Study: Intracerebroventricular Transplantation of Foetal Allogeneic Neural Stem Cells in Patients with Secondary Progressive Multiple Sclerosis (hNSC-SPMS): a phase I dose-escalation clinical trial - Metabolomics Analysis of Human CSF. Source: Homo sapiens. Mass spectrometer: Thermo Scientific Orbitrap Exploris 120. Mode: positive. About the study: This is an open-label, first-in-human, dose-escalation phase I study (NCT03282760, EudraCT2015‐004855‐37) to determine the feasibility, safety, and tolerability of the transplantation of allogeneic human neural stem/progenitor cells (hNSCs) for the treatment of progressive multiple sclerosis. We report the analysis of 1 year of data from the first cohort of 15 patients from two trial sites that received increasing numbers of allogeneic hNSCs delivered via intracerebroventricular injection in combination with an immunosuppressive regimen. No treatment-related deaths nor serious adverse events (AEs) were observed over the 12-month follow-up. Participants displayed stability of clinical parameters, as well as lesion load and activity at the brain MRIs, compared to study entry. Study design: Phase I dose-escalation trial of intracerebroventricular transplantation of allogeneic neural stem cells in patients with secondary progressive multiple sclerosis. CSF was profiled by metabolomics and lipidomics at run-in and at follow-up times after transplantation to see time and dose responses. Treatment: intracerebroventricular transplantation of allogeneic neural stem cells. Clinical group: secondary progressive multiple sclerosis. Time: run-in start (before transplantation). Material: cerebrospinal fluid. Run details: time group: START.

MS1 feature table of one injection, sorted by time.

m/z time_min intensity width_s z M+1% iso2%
270.2792 2.61 4.6e5 1 1 18 -
121.9663 2.61 2.5e5 5 - - -
873.1598 2.61 9.6e4 2 1 82 75
688.5212 2.61 7.3e4 2 - - -
879.1675 2.61 6.2e4 2 1 78 -
123.9645 2.61 1.5e5 6 - - -
158.0964 2.61 1.0e5 12 - - -
556.1558 2.61 9.5e4 2 1 44 -
776.2328 2.61 8.8e4 4 - - -
88.0758 2.61 6.5e4 11 - - -
145.9792 2.61 5.2e4 5 - - -
545.0796 2.62 4.4e5 1 1 36 29
83.0605 2.62 2.1e5 1 - - -
87.0918 2.62 1.9e5 1 - - -
540.1242 2.62 1.1e5 1 1 55 -
311.2192 2.62 9.1e4 1 - - -
199.1693 2.62 8.2e4 1 - - -
424.2720 2.62 7.9e4 1 - - -
165.1134 2.62 5.6e4 3 - - -
523.0976 2.62 5.2e4 2 - - -
669.1747 2.62 4.1e4 2 - - -
131.5336 2.62 3.7e4 1 - - -
679.4182 2.62 2.8e5 1 1 39 -
447.1005 2.62 2.0e5 2 1 24 19
521.1183 2.62 1.1e5 2 1 38 -
311.1264 2.62 1.1e5 2 - - -
644.4945 2.62 1.0e5 2 1 39 -
225.0429 2.62 7.9e4 1 - - -
629.0989 2.62 7.4e4 2 1 39 -
842.1564 2.62 3.9e4 2 - - -
355.0699 2.63 5.7e5 2 - - -
110.0202 2.63 5.6e5 12 - - -
711.1281 2.63 4.6e5 1 1 54 44
613.1479 2.63 3.4e5 1 1 52 37
657.1117 2.63 2.2e5 1 1 66 -
373.0805 2.63 2.1e5 1 - - -
649.4503 2.63 2.1e5 2 1 33 -
658.2059 2.63 1.9e5 1 - - -
651.1039 2.63 1.5e5 1 1 63 -
357.0669 2.63 1.2e5 1 - - -
356.0690 2.63 1.0e5 2 - - -
706.1727 2.63 7.6e4 1 - - -
572.1507 2.63 7.0e4 2 - - -
645.0933 2.63 6.5e4 2 1 46 -
379.1139 2.63 5.6e4 1 - - -
777.2337 2.63 5.4e4 5 - - -
110.5217 2.63 4.4e4 1 - - -
605.4240 2.63 3.7e5 2 1 37 7
111.0204 2.63 1.7e5 14 - - -
103.9555 2.63 1.2e5 5 - - -
649.3420 2.63 3.6e4 3 - - -
87.0918 2.64 3.0e5 1 - - -
423.3083 2.64 2.4e5 1 1 20 -
600.4685 2.64 1.9e5 2 1 33 -
98.5122 2.64 1.9e5 12 - - -
101.1075 2.64 5.7e4 2 - - -
513.1077 2.64 5.7e4 4 - - -
599.0877 2.64 5.5e4 2 1 49 -
74.0600 2.64 4.6e4 2 - - -
83.0605 2.64 6.9e5 1 - - -
113.0711 2.64 5.5e5 1 - - -
727.2754 2.64 5.1e5 1 1 40 -
700.3144 2.64 4.9e5 1 1 37 -
124.0870 2.64 4.7e5 1 1 8 -
637.1093 2.64 3.9e5 1 1 52 28
713.1073 2.64 3.4e5 1 1 53 38
682.3637 2.64 2.0e5 1 1 34 -
101.0711 2.64 1.4e5 2 - - -
632.1539 2.64 1.4e5 2 - - -
554.1763 2.64 1.4e5 12 - - -
778.2119 2.64 1.1e5 2 1 64 53
577.1056 2.64 7.1e4 2 - - -
931.2351 2.64 6.2e4 1 - - -
680.3481 2.64 5.4e4 1 - - -
710.3947 2.64 4.6e4 1 - - -
737.5031 2.64 4.4e4 1 - - -
176.1056 2.64 3.7e4 2 - - -
561.3976 2.65 6.4e5 2 1 31 6
783.1672 2.65 4.8e5 2 1 68 52
795.2625 2.65 1.6e5 1 1 44 -
863.2501 2.65 1.2e5 1 - - -
512.4159 2.65 4.6e5 2 1 29 6
556.4421 2.65 3.5e5 2 1 29 -
649.1246 2.65 1.5e5 1 1 31 32
538.1815 2.65 1.1e5 2 1 38 35
593.1580 2.65 7.7e4 2 1 35 -
656.2268 2.65 7.7e4 2 1 64 -
543.1366 2.65 7.6e4 2 - - -
611.1690 2.65 3.9e4 2 - - -
723.1433 2.65 9.2e4 4 - - -
404.2361 2.65 9.1e4 15 - - -
110.5218 2.65 4.6e4 2 - - -
613.1480 2.66 4.0e5 1 1 40 29
658.2058 2.66 2.2e5 1 1 46 39
147.9837 2.66 1.4e5 5 - - -
479.2287 2.66 4.8e4 1 - - -
112.1123 2.66 4.5e4 11 - - -
124.0870 2.66 4.9e5 1 - - -
657.1120 2.66 3.5e5 1 1 49 37
651.1041 2.66 3.1e5 1 1 59 46
838.8387 2.66 2.4e5 12 1 23 -
87.0918 2.66 1.7e5 1 - - -
649.4503 2.66 1.1e5 1 - - -
906.8263 2.66 1.1e5 4 - - -
725.0991 2.66 8.9e4 1 - - -
100.0759 2.66 6.7e4 10 - - -
793.0863 2.66 5.2e4 1 - - -
468.3897 2.67 4.2e5 2 1 26 -
430.3221 2.67 3.7e5 2 - - -
926.2489 2.67 7.5e4 2 1 79 79
435.2027 2.67 7.2e4 1 - - -
574.3169 2.67 4.6e4 1 - - -
784.1876 2.67 4.4e4 2 - - -
80.0495 2.67 6.4e5 12 - - -
548.3010 2.67 4.7e5 1 1 36 -
931.2047 2.67 4.1e5 4 1 80 66
531.2744 2.67 3.2e5 1 1 34 -
576.3323 2.67 2.7e5 1 1 33 -
380.3371 2.67 1.5e5 2 - - -
768.1370 2.67 8.2e4 5 1 63 -
600.4685 2.67 7.5e4 1 - - -
724.1444 2.67 6.7e4 5 - - -
604.3634 2.67 3.9e4 1 - - -
713.1073 2.68 6.2e5 1 1 50 38
424.3634 2.68 2.3e5 2 1 26 -
708.1517 2.68 1.6e5 1 - - -
569.2304 2.68 1.2e5 2 1 40 -
540.1242 2.68 1.0e5 1 - - -
767.1361 2.68 1.0e5 6 - - -
391.1764 2.68 7.1e4 1 - - -
633.1153 2.68 4.0e4 3 1 50 -
427.3032 2.68 4.5e5 1 1 24 -
690.1412 2.68 1.8e5 1 1 52 30
655.1041 2.68 1.6e5 2 1 63 -
213.1418 2.68 7.1e4 6 - - -
431.3249 2.68 5.7e4 2 - - -
166.0974 2.68 4.6e4 4 - - -
561.3976 2.69 2.1e5 2 - - -
785.0661 2.69 1.5e5 1 1 49 -
695.0967 2.69 1.4e5 2 1 58 -
717.0788 2.69 1.0e5 1 1 59 -
622.0777 2.69 9.9e4 9 - - -
691.3141 2.69 7.8e4 1 - - -
124.0871 2.69 6.7e5 1 - - -
427.2456 2.69 5.0e5 1 1 23 -
83.0605 2.69 3.9e5 1 - - -
135.0029 2.69 3.2e5 2 - - -
561.1110 2.69 2.8e5 1 1 36 23
773.0740 2.69 2.6e5 1 1 63 51
340.3575 2.69 1.5e5 3 1 27 -
314.1126 2.69 1.5e5 1 - - -
115.0731 2.69 6.9e4 1 - - -
697.0757 2.69 6.3e4 1 - - -
789.1179 2.69 5.8e4 3 1 68 59
91.9801 2.69 5.4e4 2 - - -
465.2800 2.69 5.3e4 1 - - -
935.1642 2.69 5.0e4 2 1 92 94
322.0777 2.70 3.6e5 2 - - -
835.1238 2.70 3.5e5 2 1 63 47
281.0511 2.70 3.5e5 2 - - -
316.0919 2.70 2.2e5 2 - - -
300.0609 2.70 2.1e5 1 - - -
397.2925 2.70 1.5e5 1 - - -
337.1289 2.70 1.3e5 2 - - -
518.3748 2.70 9.8e4 1 - - -
264.0902 2.70 9.1e4 2 - - -
338.1092 2.70 8.8e4 1 - - -
335.0958 2.70 7.3e4 2 - - -
393.1513 2.70 7.0e4 2 - - -
282.0507 2.70 6.6e4 2 - - -
324.0746 2.70 6.0e4 1 - - -
857.1061 2.70 5.9e4 2 1 67 59
283.0481 2.70 5.3e4 1 - - -
323.0765 2.70 5.2e4 2 - - -
341.2663 2.70 5.4e5 3 1 19 -
355.0700 2.70 3.8e5 1 - - -
499.1284 2.70 1.7e5 1 1 31 -
512.4161 2.70 9.1e4 1 - - -
355.1526 2.70 8.2e4 2 - - -
356.0690 2.70 7.9e4 1 - - -
357.0668 2.70 6.7e4 1 - - -
880.8267 2.70 5.0e4 7 - - -
490.8696 2.70 4.1e4 9 - - -
392.3136 2.70 3.8e4 2 - - -
521.1184 2.70 1.4e5 1 1 44 28
762.1806 2.70 1.1e5 4 1 73 52
745.1545 2.70 1.0e5 4 - - -
723.1436 2.70 7.4e4 1 - - -
523.0978 2.70 5.8e4 2 - - -
747.1520 2.70 5.1e4 4 1 55 -
570.1712 2.71 3.8e5 1 1 46 31
505.0871 2.71 1.9e5 2 1 38 26
468.3896 2.71 1.1e5 1 - - -
917.1530 2.71 3.5e5 5 1 76 55
912.1977 2.71 2.4e5 3 1 77 63
613.1476 2.71 4.0e4 2 - - -
124.0870 2.72 3.3e5 1 - - -
403.1275 2.72 2.3e5 1 1 17 -
83.0605 2.72 2.0e5 1 - - -
420.1542 2.72 8.8e4 1 - - -
746.1550 2.72 6.4e4 4 - - -
374.0974 2.72 4.3e4 1 - - -
763.0841 2.72 6.4e5 1 1 63 44
655.1043 2.72 2.2e5 1 1 48 33
690.1413 2.72 1.2e5 1 - - -
673.1152 2.72 5.2e4 2 - - -
786.0673 2.72 4.8e4 1 - - -
718.0793 2.72 4.1e4 1 1 53 -
380.3372 2.73 1.3e5 1 - - -
597.2019 2.73 8.5e4 2 - - -
697.0940 2.73 6.1e4 2 - - -
363.3106 2.73 5.2e4 1 - - -
248.1699 2.73 5.5e4 8 - - -
397.2925 2.74 1.4e5 1 - - -
336.3109 2.74 1.4e5 1 - - -
603.1578 2.74 7.4e4 1 1 45 -
105.9537 2.74 6.3e4 11 - - -
304.2999 2.74 5.7e4 12 - - -
621.0776 2.74 2.3e5 4 - - -
174.1277 2.74 1.3e5 19 - - -
319.2843 2.74 9.8e4 1 - - -
170.0964 2.74 8.5e4 12 - - -
623.0748 2.74 8.1e4 6 1 30 -
828.8100 2.74 4.1e4 12 - - -
583.1495 2.74 3.7e4 1 - - -
495.2906 2.75 1.6e5 1 - - -
387.3105 2.75 1.0e5 1 - - -
171.1492 2.75 6.0e4 11 - - -
685.4360 2.75 5.5e4 6 1 40 -
422.3477 2.75 5.1e4 1 - - -
141.1023 2.75 5.7e4 11 - - -
109.0226 2.75 4.3e4 4 - - -
247.1666 2.75 3.7e5 13 - - -
507.0947 2.75 8.6e4 2 1 34 -
725.1425 2.75 6.6e4 3 1 68 -
707.4921 2.75 4.5e4 3 - - -
540.8897 2.76 3.6e5 16 - - -
608.8771 2.76 3.2e5 16 1 12 -
376.3186 2.76 1.3e5 2 1 18 -
782.1888 2.76 1.2e5 6 - - -
501.0868 2.76 8.9e4 4 - - -
649.1455 2.76 7.3e4 1 - - -
723.1436 2.76 6.8e4 3 - - -
780.1911 2.76 5.4e4 2 - - -
336.3262 2.76 4.8e4 1 - - -
785.1468 2.76 3.3e5 2 1 68 47
663.4665 2.76 1.2e5 3 1 36 -
658.5106 2.76 7.2e4 2 1 44 -
636.1486 2.76 5.4e4 7 1 37 -
118.1228 2.77 4.4e4 11 - - -
616.1226 2.77 4.3e4 6 - - -
689.0654 2.77 4.1e4 2 - - -
619.4396 2.78 3.0e5 3 1 33 8
427.2455 2.78 2.2e5 1 1 30 -
614.4843 2.78 1.7e5 2 1 31 -
704.2115 2.78 1.7e5 6 - - -
873.1593 2.78 1.2e5 2 - - -
874.1602 2.78 1.1e5 2 1 78 48
881.2628 2.78 4.2e4 2 1 66 -
880.2628 2.78 3.9e4 2 - - -
447.1846 2.78 1.9e5 1 1 23 -
850.2514 2.78 1.5e5 2 1 70 -
841.1580 2.78 1.0e5 3 1 75 42
721.1855 2.78 6.5e4 2 1 57 -
716.2297 2.78 4.0e4 2 - - -
629.0984 2.79 3.7e5 1 1 49 31
845.1134 2.79 3.5e5 3 1 71 60
583.0930 2.79 1.9e5 1 1 40 -
570.4578 2.79 1.7e5 1 1 34 -
561.1111 2.79 1.4e5 2 1 39 26
840.1580 2.79 1.1e5 3 - - -
799.1623 2.79 9.5e4 2 1 70 51
105.0425 2.79 7.2e4 15 - - -
787.0587 2.79 4.1e4 3 - - -
540.1242 2.79 4.3e5 1 1 40 23
565.0823 2.79 3.7e5 1 1 34 21
469.3137 2.79 3.2e5 1 1 22 -
523.0975 2.79 3.2e5 1 1 37 28
651.0802 2.79 9.5e4 1 - - -
597.2020 2.79 3.7e4 2 - - -
613.0671 2.79 1.9e5 2 1 35 27
697.0756 2.79 1.3e5 1 1 59 31
879.1677 2.79 7.9e4 2 1 76 57
352.8976 2.80 2.8e5 2 - - -
488.8727 2.80 1.8e5 8 - - -
474.9400 2.80 1.5e5 2 - - -
422.8820 2.80 1.1e5 2 - - -
374.3031 2.80 6.9e4 3 - - -
947.1560 2.80 3.9e4 2 1 74 -
429.0888 2.80 6.7e5 2 1 25 16
391.0912 2.80 6.2e5 2 1 22 14
415.0368 2.80 5.8e5 2 1 26 17
473.1151 2.80 5.1e5 2 1 29 17
135.0029 2.80 4.9e5 2 - - -
634.8765 2.80 4.9e5 8 - - -
270.9777 2.80 4.7e5 2 1 7 -
467.1246 2.80 4.1e5 2 1 19 -
472.9021 2.80 3.2e5 16 1 8 -
420.8851 2.80 2.8e5 2 - - -
447.0999 2.80 2.7e5 2 1 32 16
543.1684 2.80 2.6e5 1 1 44 -
218.9197 2.80 2.6e5 2 - - -
73.0465 2.80 2.4e5 2 - - -
553.1004 2.80 2.3e5 5 1 33 28
163.0978 2.80 1.7e5 3 - - -
359.0286 2.80 1.7e5 2 1 21 21
80.9479 2.80 1.6e5 1 - - -
242.9255 2.80 1.5e5 2 - - -
406.9525 2.80 1.4e5 2 - - -
284.9101 2.80 1.2e5 2 - - -
556.8602 2.80 1.1e5 8 - - -
382.0447 2.80 1.1e5 2 - - -
535.1708 2.80 9.5e4 1 1 51 -
504.1578 2.80 8.7e4 1 - - -
243.9418 2.80 8.2e4 2 - - -
542.9281 2.80 7.9e4 2 - - -
354.8948 2.80 7.7e4 2 - - -
171.9430 2.80 7.6e4 1 - - -
147.0641 2.80 7.5e4 1 - - -
414.1068 2.80 7.3e4 1 - - -
82.9450 2.80 6.4e4 2 - - -
338.9651 2.80 6.4e4 2 - - -
503.1621 2.80 6.2e4 2 - - -
326.9668 2.80 5.9e4 1 - - -
179.0927 2.80 5.8e4 3 - - -
132.0033 2.80 5.4e4 2 - - -
341.0181 2.80 5.4e4 1 - - -
120.9873 2.80 5.4e4 2 - - -
162.9070 2.80 5.2e4 2 - - -
136.0482 2.80 4.9e4 3 - - -
610.9153 2.80 4.5e4 2 - - -
378.9005 2.80 4.5e4 2 - - -
147.0666 2.80 4.5e4 1 - - -
446.8874 2.80 4.4e4 3 - - -
268.9620 2.80 4.2e4 1 - - -
267.9780 2.80 4.2e4 2 - - -
558.8569 2.80 4.1e4 4 - - -
176.1056 2.80 3.9e4 3 - - -
411.1186 2.80 3.7e4 1 - - -
343.1315 2.80 3.6e4 2 - - -
99.0555 2.81 6.8e5 1 - - -
83.0605 2.81 4.6e5 1 - - -
123.0792 2.81 3.1e5 2 - - -
140.0819 2.81 1.8e5 2 - - -
110.0715 2.81 1.1e5 4 - - -
624.8476 2.81 8.4e4 8 - - -
141.9586 2.81 7.0e4 2 - - -
101.0712 2.81 6.9e4 3 - - -
256.9620 2.81 6.6e4 2 - - -
132.9873 2.81 6.6e4 2 - - -
326.8767 2.81 6.3e4 2 - - -
108.0684 2.81 6.2e4 2 - - -
95.0606 2.81 6.1e4 3 - - -
493.2024 2.81 5.9e4 2 - - -
373.0805 2.81 5.3e4 3 - - -
925.1730 2.81 5.3e4 3 1 69 56
810.5985 2.81 5.1e4 4 1 58 -
782.5680 2.81 4.7e4 4 - - -
300.0551 2.81 4.6e4 2 - - -
107.9670 2.81 4.6e4 2 - - -
199.9906 2.81 4.2e4 1 - - -
813.6848 2.81 3.8e4 4 - - -
575.4133 2.81 6.1e5 3 1 31 8
85.0761 2.81 4.7e5 4 - - -
97.0762 2.81 8.0e4 4 - - -
763.0841 2.82 3.3e5 1 1 58 38
710.1673 2.82 2.1e5 2 1 33 -
817.1931 2.82 1.3e5 4 - - -
711.1281 2.82 1.1e5 2 1 62 50
717.0785 2.82 1.0e5 1 1 67 -
570.4580 2.82 8.3e4 1 - - -
819.1916 2.82 8.2e4 3 - - -
533.3932 2.82 5.6e4 3 - - -
702.2141 2.82 3.7e5 3 1 47 34
438.3791 2.82 3.4e5 3 - - -
482.4054 2.82 3.0e5 2 1 27 -
526.4316 2.82 2.4e5 1 1 26 -
635.1303 2.82 2.4e5 4 - - -
505.0870 2.82 2.0e5 1 1 36 24
540.1243 2.82 1.9e5 1 - - -
87.0918 2.82 1.8e5 2 - - -
128.1183 2.82 1.7e5 2 - - -
919.1518 2.82 1.2e5 2 - - -
695.0966 2.82 8.7e4 3 1 47 44
111.0919 2.82 7.5e4 3 - - -
709.1484 2.82 7.4e4 1 1 55 -
619.3104 2.82 7.3e4 2 - - -
312.3261 2.82 6.3e4 2 - - -
725.1440 2.82 6.2e4 2 1 56 -
329.1597 2.82 6.1e4 4 - - -
380.2771 2.82 3.7e4 1 - - -
140.0683 2.83 3.0e5 4 - - -
862.1808 2.83 1.2e5 3 - - -
713.1073 2.83 1.1e5 1 1 58 36
225.0430 2.83 8.7e4 1 - - -
451.3395 2.83 6.0e4 1 - - -
358.2439 2.83 6.3e4 1 2 47 -
804.8448 2.83 3.9e4 2 - - -
360.3239 2.84 1.5e5 2 - - -
239.2370 2.84 1.5e5 2 - - -
